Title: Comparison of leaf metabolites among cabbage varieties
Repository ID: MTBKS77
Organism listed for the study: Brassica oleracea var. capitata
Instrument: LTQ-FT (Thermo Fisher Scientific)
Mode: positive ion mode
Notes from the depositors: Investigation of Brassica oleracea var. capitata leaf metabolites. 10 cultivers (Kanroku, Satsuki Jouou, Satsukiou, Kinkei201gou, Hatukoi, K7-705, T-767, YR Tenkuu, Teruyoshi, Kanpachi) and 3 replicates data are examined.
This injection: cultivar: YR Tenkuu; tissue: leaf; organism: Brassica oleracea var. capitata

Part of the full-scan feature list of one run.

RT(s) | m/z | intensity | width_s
335 | 553.263 | 6.6e3 | 10
335 | 235.173 | 6.2e3 | 16
335 | 1220.568 | 4.9e3 | 34
335 | 819.397 | 4.5e3 | 19
335 | 1218.479 | 4.2e3 | 29
335 | 1123.054 | 4.1e3 | 10
337 | 818.396 | 5.0e3 | 25
337 | 1279.559 | 3.2e3 | 32
339 | 1123.649 | 3.0e4 | 16
339 | 380.032 | 2.5e4 | 7
339 | 1123.719 | 1.9e4 | 47
339 | 307.989 | 1.4e4 | 19
339 | 1217.519 | 8.8e3 | 20
339 | 1361.216 | 8.6e3 | 10
339 | 235.186 | 5.6e3 | 16
339 | 1114.524 | 5.2e3 | 16
339 | 1361.717 | 5.2e3 | 14
339 | 810.301 | 3.7e3 | 20
339 | 810.494 | 2.8e3 | 10
340 | 267.951 | 3.8e4 | 14
340 | 265.954 | 3.2e4 | 7
340 | 607.266 | 1.5e4 | 65
340 | 834.912 | 1.4e4 | 17
340 | 811.341 | 1.2e4 | 19
340 | 313.992 | 8.5e3 | 19
340 | 810.477 | 6.1e3 | 26
340 | 1495.768 | 5.7e3 | 55
340 | 1101.555 | 5.1e3 | 25
340 | 611.268 | 4.7e3 | 16
340 | 1233.551 | 4.2e3 | 26
340 | 811.842 | 2.6e3 | 11
340 | 1125.761 | 2.6e3 | 43
342 | 378.019 | 2.1e3 | 18
344 | 378.041 | 7.9e3 | 13
344 | 1124.535 | 6.0e3 | 18
344 | 311.005 | 5.2e3 | 11
344 | 829.893 | 4.5e3 | 16
344 | 1118.641 | 2.2e3 | 11
345 | 236.179 | 4.5e3 | 26
348 | 1125.729 | 3.8e3 | 16
352 | 236.184 | 3.8e4 | 22
352 | 1141.662 | 5.7e3 | 67
352 | 1265.539 | 2.7e3 | 13
352 | 310.006 | 2.1e3 | 20
353 | 986.308 | 3.8e3 | 18
353 | 308.009 | 2.0e3 | 9
353 | 625.251 | 1.6e3 | 19
358 | 267.951 | 1.8e4 | 11
358 | 1126.046 | 4.6e3 | 11
358 | 821.358 | 1.2e3 | 8
361 | 844.459 | 3.9e3 | 15
365 | 309.005 | 2.3e4 | 7
365 | 1139.585 | 2.6e3 | 26
366 | 609.238 | 2.6e4 | 16
366 | 810.341 | 1.7e4 | 5
366 | 312.998 | 1.6e4 | 13
366 | 834.910 | 8.1e3 | 9
366 | 309.986 | 5.6e3 | 7
370 | 1101.611 | 1.1e4 | 15
371 | 281.078 | 3.9e4 | 5
371 | 494.147 | 2.4e4 | 8
371 | 204.085 | 1.8e4 | 10
373 | 147.076 | 4.4e4 | 7
373 | 385.170 | 3.1e4 | 7
373 | 258.110 | 2.1e4 | 13
373 | 203.149 | 2.0e4 | 7
373 | 147.075 | 1.3e4 | 8
376 | 380.031 | 4.3e4 | 12
380 | 147.076 | 3.8e4 | 13
380 | 342.139 | 3.2e4 | 11
380 | 361.151 | 2.3e4 | 25
384 | 783.216 | 4.0e4 | 15
384 | 343.123 | 3.8e4 | 13
384 | 476.160 | 3.2e4 | 31
384 | 707.220 | 2.9e4 | 14
384 | 432.170 | 2.7e4 | 11
384 | 494.138 | 2.7e4 | 18
384 | 723.181 | 2.5e4 | 24
384 | 325.077 | 9.3e3 | 12
385 | 618.211 | 4.1e4 | 6
385 | 702.252 | 3.9e4 | 20
385 | 446.186 | 3.8e4 | 12
385 | 1495.776 | 2.6e4 | 24
385 | 864.317 | 2.5e4 | 17
385 | 223.521 | 1.9e4 | 21
387 | 652.229 | 4.1e4 | 6
387 | 832.292 | 3.6e4 | 11
387 | 377.041 | 3.5e4 | 17
387 | 1174.404 | 2.9e4 | 9
387 | 364.269 | 2.5e4 | 8
387 | 249.206 | 2.2e4 | 12
387 | 705.183 | 1.9e4 | 9
387 | 489.177 | 1.7e4 | 11
387 | 383.083 | 1.3e4 | 17
388 | 723.162 | 3.3e4 | 18
388 | 738.150 | 1.8e4 | 15
388 | 702.293 | 1.4e4 | 8
390 | 222.097 | 3.0e4 | 16
390 | 383.077 | 2.4e4 | 31
392 | 475.176 | 4.2e4 | 23
392 | 846.308 | 4.2e4 | 8
392 | 432.171 | 3.4e4 | 13
392 | 462.181 | 2.3e4 | 23
393 | 236.184 | 3.3e4 | 14
393 | 249.206 | 2.9e4 | 11
393 | 365.105 | 2.4e4 | 19
393 | 441.100 | 2.1e4 | 9
393 | 494.163 | 1.1e4 | 18
396 | 302.027 | 3.5e4 | 8
398 | 360.155 | 4.0e4 | 23
398 | 235.182 | 2.3e4 | 17
399 | 377.041 | 4.4e4 | 26
399 | 1140.654 | 3.8e4 | 18
399 | 810.899 | 1.9e4 | 17
399 | 258.110 | 1.6e4 | 8
399 | 376.090 | 1.1e4 | 12
401 | 810.875 | 1.7e4 | 18
401 | 610.274 | 1.4e4 | 17
401 | 249.202 | 8.5e3 | 8
404 | 810.398 | 2.4e4 | 14
404 | 811.919 | 1.6e4 | 9
404 | 610.260 | 1.6e4 | 18
404 | 610.210 | 1.1e4 | 11
406 | 266.232 | 3.3e4 | 14
406 | 263.014 | 2.9e4 | 9
406 | 540.946 | 2.1e4 | 11
406 | 810.373 | 2.0e4 | 15
406 | 263.012 | 1.8e4 | 15
406 | 1094.361 | 1.8e4 | 7
406 | 242.083 | 1.6e4 | 9
406 | 625.275 | 1.3e4 | 11
406 | 380.022 | 1.2e4 | 12
406 | 1141.656 | 1.2e4 | 11
407 | 611.286 | 2.8e4 | 21
410 | 195.088 | 1.6e4 | 18
415 | 811.912 | 1.6e4 | 19
417 | 236.184 | 3.9e4 | 35
417 | 379.038 | 3.6e4 | 30
421 | 360.149 | 3.7e4 | 12
424 | 460.201 | 3.0e4 | 8
426 | 378.040 | 2.4e4 | 33
427 | 1140.653 | 2.6e4 | 31
427 | 381.079 | 2.1e4 | 23
431 | 147.076 | 3.0e4 | 14
431 | 249.206 | 2.5e4 | 40
433 | 1103.701 | 2.5e4 | 282
433 | 325.112 | 2.0e4 | 18
437 | 235.176 | 3.3e4 | 130
437 | 380.022 | 2.3e4 | 35
437 | 294.264 | 1.8e4 | 26
437 | 469.353 | 1.2e4 | 35
437 | 376.046 | 1.1e4 | 148
439 | 266.232 | 3.2e4 | 12
439 | 811.376 | 1.4e4 | 59
441 | 1139.650 | 2.8e4 | 45
441 | 410.037 | 1.7e4 | 26
441 | 381.035 | 1.5e4 | 28
443 | 325.113 | 1.9e4 | 14
445 | 811.400 | 1.5e4 | 45
445 | 198.097 | 1.2e4 | 16
445 | 1101.736 | 7.5e3 | 18
448 | 811.918 | 2.4e4 | 26
448 | 1118.643 | 1.1e4 | 91
448 | 242.087 | 7.8e3 | 18
451 | 818.412 | 1.4e4 | 27
453 | 382.029 | 1.8e4 | 39
453 | 811.901 | 1.1e4 | 23
453 | 360.141 | 1.1e4 | 35
453 | 380.036 | 1.0e4 | 122
453 | 249.202 | 8.4e3 | 17
455 | 249.206 | 2.4e4 | 23
455 | 1120.727 | 2.3e4 | 90
455 | 147.076 | 2.0e4 | 11
455 | 266.228 | 7.1e3 | 52
457 | 236.184 | 3.5e4 | 21
457 | 1146.751 | 8.4e3 | 44
459 | 195.087 | 1.2e4 | 10
464 | 210.060 | 2.4e4 | 7
464 | 427.016 | 1.7e4 | 41
464 | 610.273 | 1.5e4 | 50
464 | 818.913 | 1.2e4 | 19
466 | 379.038 | 4.2e4 | 110
466 | 159.113 | 1.3e4 | 9
466 | 195.087 | 1.1e4 | 9
466 | 242.087 | 1.0e4 | 11
468 | 198.097 | 1.3e4 | 14
470 | 230.990 | 1.9e4 | 15
470 | 147.076 | 1.4e4 | 8
474 | 409.018 | 2.3e4 | 9
475 | 308.000 | 9.1e3 | 14
478 | 906.928 | 1.8e4 | 20
478 | 224.185 | 1.6e4 | 65
478 | 159.112 | 9.8e3 | 42
478 | 811.441 | 6.2e3 | 14
478 | 380.041 | 5.8e3 | 44
480 | 266.232 | 3.6e4 | 40
480 | 437.972 | 3.3e4 | 12
480 | 1102.622 | 8.5e3 | 32
482 | 402.087 | 2.3e4 | 24
482 | 641.270 | 9.3e3 | 46
482 | 210.062 | 8.9e3 | 44
482 | 198.185 | 8.3e3 | 21
484 | 391.284 | 1.3e4 | 60
486 | 195.087 | 1.1e4 | 16
486 | 163.900 | 9.1e3 | 14
486 | 437.959 | 6.5e3 | 37
488 | 437.972 | 4.1e4 | 22
488 | 236.184 | 3.2e4 | 29
488 | 409.019 | 2.6e4 | 12
488 | 159.113 | 2.0e4 | 16
490 | 619.044 | 1.7e4 | 16
490 | 906.428 | 1.7e4 | 32
490 | 379.967 | 1.4e4 | 30
492 | 438.980 | 2.6e4 | 42
492 | 249.206 | 2.4e4 | 53
492 | 540.946 | 2.2e4 | 36
494 | 378.039 | 2.6e4 | 58
494 | 210.058 | 1.5e4 | 44
494 | 329.006 | 1.0e4 | 69
494 | 308.000 | 1.0e4 | 15
494 | 552.176 | 9.2e3 | 31
498 | 381.035 | 1.8e4 | 19
499 | 366.285 | 9.3e3 | 15
501 | 308.091 | 1.6e4 | 22
501 | 426.009 | 9.3e3 | 35
501 | 1101.736 | 8.3e3 | 38
501 | 249.201 | 5.6e3 | 64
503 | 230.990 | 1.6e4 | 25
506 | 611.264 | 6.6e3 | 19
506 | 609.232 | 5.4e3 | 16
508 | 159.113 | 2.5e4 | 31
508 | 427.016 | 1.1e4 | 36
508 | 541.280 | 9.5e3 | 23
508 | 402.087 | 9.2e3 | 10
514 | 1102.740 | 6.8e3 | 15
516 | 409.019 | 1.1e4 | 29
519 | 195.087 | 1.3e4 | 13
519 | 1147.754 | 1.0e4 | 29
521 | 1118.764 | 5.8e3 | 38
521 | 607.263 | 5.3e3 | 11
523 | 540.946 | 2.1e4 | 15
523 | 308.090 | 1.9e4 | 22
523 | 381.035 | 1.7e4 | 34
523 | 224.185 | 9.5e3 | 15
526 | 249.206 | 2.1e4 | 10
526 | 441.066 | 1.2e4 | 40
528 | 266.232 | 3.6e4 | 93
530 | 195.087 | 1.2e4 | 27
533 | 224.185 | 9.8e3 | 42
533 | 1139.649 | 9.5e3 | 15
533 | 1102.623 | 6.9e3 | 40
537 | 308.091 | 2.7e4 | 17
537 | 540.946 | 2.3e4 | 16
539 | 210.061 | 2.3e4 | 36
539 | 469.353 | 1.9e4 | 36
539 | 391.284 | 1.0e4 | 25
539 | 198.097 | 6.8e3 | 15
541 | 223.521 | 8.5e3 | 34
541 | 611.265 | 5.1e3 | 16
543 | 381.035 | 1.6e4 | 27
543 | 1123.677 | 1.2e4 | 57
548 | 235.183 | 1.8e4 | 15
548 | 198.185 | 1.1e4 | 27
548 | 377.068 | 8.3e3 | 22
550 | 236.184 | 2.9e4 | 71
550 | 378.039 | 2.6e4 | 145
550 | 171.076 | 2.0e4 | 9
550 | 811.401 | 1.5e4 | 98
552 | 360.150 | 1.1e4 | 57
552 | 470.356 | 9.9e3 | 29
552 | 309.997 | 9.6e3 | 61
552 | 906.929 | 7.8e3 | 25
552 | 207.158 | 5.0e3 | 15
554 | 379.038 | 4.0e4 | 42
554 | 249.206 | 1.8e4 | 38
554 | 308.000 | 1.0e4 | 82
554 | 301.212 | 6.7e3 | 28
556 | 259.092 | 1.5e4 | 8
556 | 382.029 | 1.2e4 | 64
557 | 171.076 | 2.2e4 | 32
557 | 223.520 | 9.7e3 | 24
557 | 541.279 | 8.3e3 | 24
557 | 249.201 | 5.0e3 | 11
562 | 1230.776 | 1.0e4 | 15
562 | 1139.650 | 7.9e3 | 53
564 | 259.092 | 1.4e4 | 16
564 | 195.087 | 1.2e4 | 33
564 | 391.283 | 8.3e3 | 20
566 | 171.077 | 5.7e3 | 8
568 | 381.035 | 1.4e4 | 11
568 | 172.133 | 5.6e3 | 17
570 | 818.412 | 1.2e4 | 35
570 | 224.185 | 1.1e4 | 24
570 | 324.206 | 8.7e3 | 17
570 | 469.338 | 4.3e3 | 22
572 | 551.351 | 1.8e4 | 24
572 | 812.420 | 8.4e3 | 36
572 | 609.235 | 4.5e3 | 26
575 | 607.264 | 5.0e3 | 15
575 | 810.451 | 4.5e3 | 24
577 | 381.035 | 1.4e4 | 8
577 | 391.284 | 1.0e4 | 18
577 | 811.904 | 7.6e3 | 19
581 | 223.524 | 9.2e3 | 22
581 | 541.280 | 8.4e3 | 19
581 | 811.438 | 3.8e3 | 20
585 | 379.038 | 3.4e4 | 19
585 | 1146.752 | 1.4e4 | 51
585 | 294.264 | 7.4e3 | 34
588 | 551.853 | 1.3e4 | 34
590 | 469.353 | 2.6e4 | 44
590 | 612.207 | 1.6e4 | 98
590 | 308.000 | 9.7e3 | 15
592 | 382.029 | 1.1e4 | 34
596 | 224.185 | 9.2e3 | 12
596 | 540.926 | 5.3e3 | 16
598 | 470.356 | 1.4e4 | 49
598 | 753.066 | 7.6e3 | 27
600 | 1140.653 | 8.2e3 | 23
600 | 810.955 | 5.2e3 | 27
603 | 236.184 | 2.8e4 | 48
603 | 348.070 | 2.3e4 | 6
603 | 610.211 | 1.2e4 | 55
603 | 223.523 | 9.3e3 | 35
603 | 249.202 | 5.2e3 | 14
604 | 198.185 | 1.1e4 | 49
604 | 610.305 | 6.2e3 | 55
606 | 381.035 | 1.5e4 | 27
606 | 195.088 | 1.0e4 | 19
606 | 1124.679 | 7.9e3 | 33
608 | 224.185 | 9.9e3 | 9
608 | 391.284 | 9.4e3 | 32
610 | 402.085 | 3.9e4 | 13
612 | 322.076 | 2.1e4 | 11
612 | 230.990 | 1.9e4 | 20
612 | 171.076 | 1.7e4 | 20
612 | 234.060 | 1.7e4 | 6
612 | 329.006 | 1.3e4 | 9
613 | 601.045 | 1.9e4 | 12
616 | 210.059 | 3.4e4 | 12
616 | 210.058 | 3.1e4 | 16
616 | 631.007 | 2.5e4 | 11
616 | 409.008 | 1.3e4 | 16
616 | 438.968 | 1.2e4 | 19
616 | 402.077 | 9.6e3 | 11
618 | 234.061 | 2.0e4 | 9
618 | 210.062 | 2.0e4 | 16
618 | 409.015 | 1.8e4 | 16
618 | 599.057 | 1.3e4 | 11
618 | 437.967 | 1.2e4 | 23
618 | 437.960 | 1.1e4 | 16
619 | 324.207 | 1.3e4 | 42
619 | 210.063 | 6.2e3 | 7
619 | 223.525 | 6.2e3 | 19
619 | 322.070 | 5.4e3 | 11
621 | 906.428 | 1.6e4 | 21
621 | 381.035 | 1.6e4 | 19
621 | 309.997 | 8.7e3 | 90
622 | 324.207 | 9.8e3 | 17
624 | 379.038 | 3.9e4 | 46
624 | 249.206 | 1.9e4 | 48
624 | 610.295 | 1.1e4 | 25
624 | 143.118 | 8.9e3 | 51
626 | 329.006 | 1.3e4 | 15
626 | 811.901 | 6.2e3 | 12
629 | 380.037 | 1.0e4 | 60
629 | 172.133 | 5.9e3 | 29
629 | 612.289 | 5.7e3 | 19
629 | 249.201 | 5.6e3 | 26
629 | 1101.762 | 4.3e3 | 14
629 | 811.440 | 4.0e3 | 16
633 | 235.183 | 1.8e4 | 11
633 | 625.275 | 1.5e4 | 68
635 | 266.232 | 3.1e4 | 38
635 | 195.087 | 1.3e4 | 29
635 | 810.452 | 5.5e3 | 25
638 | 469.339 | 4.4e3 | 13
640 | 381.035 | 1.5e4 | 17
640 | 1104.703 | 6.7e3 | 22
642 | 198.185 | 9.7e3 | 30
642 | 266.227 | 5.9e3 | 73
644 | 332.131 | 1.3e4 | 15
646 | 332.126 | 9.5e3 | 14
646 | 1101.733 | 5.6e3 | 16
648 | 1146.752 | 2.0e4 | 32
648 | 324.207 | 1.2e4 | 38
648 | 1119.651 | 6.8e3 | 69
650 | 379.038 | 3.6e4 | 28
650 | 259.088 | 1.9e4 | 12
650 | 195.087 | 1.3e4 | 26
650 | 235.173 | 3.8e3 | 28
652 | 259.091 | 2.7e4 | 12
652 | 381.035 | 1.5e4 | 20
652 | 171.074 | 1.3e4 | 16
652 | 467.109 | 8.1e3 | 10
652 | 811.879 | 7.8e3 | 49
652 | 613.209 | 6.2e3 | 29
652 | 611.264 | 4.8e3 | 27
654 | 171.077 | 1.4e4 | 14
654 | 198.185 | 1.1e4 | 26
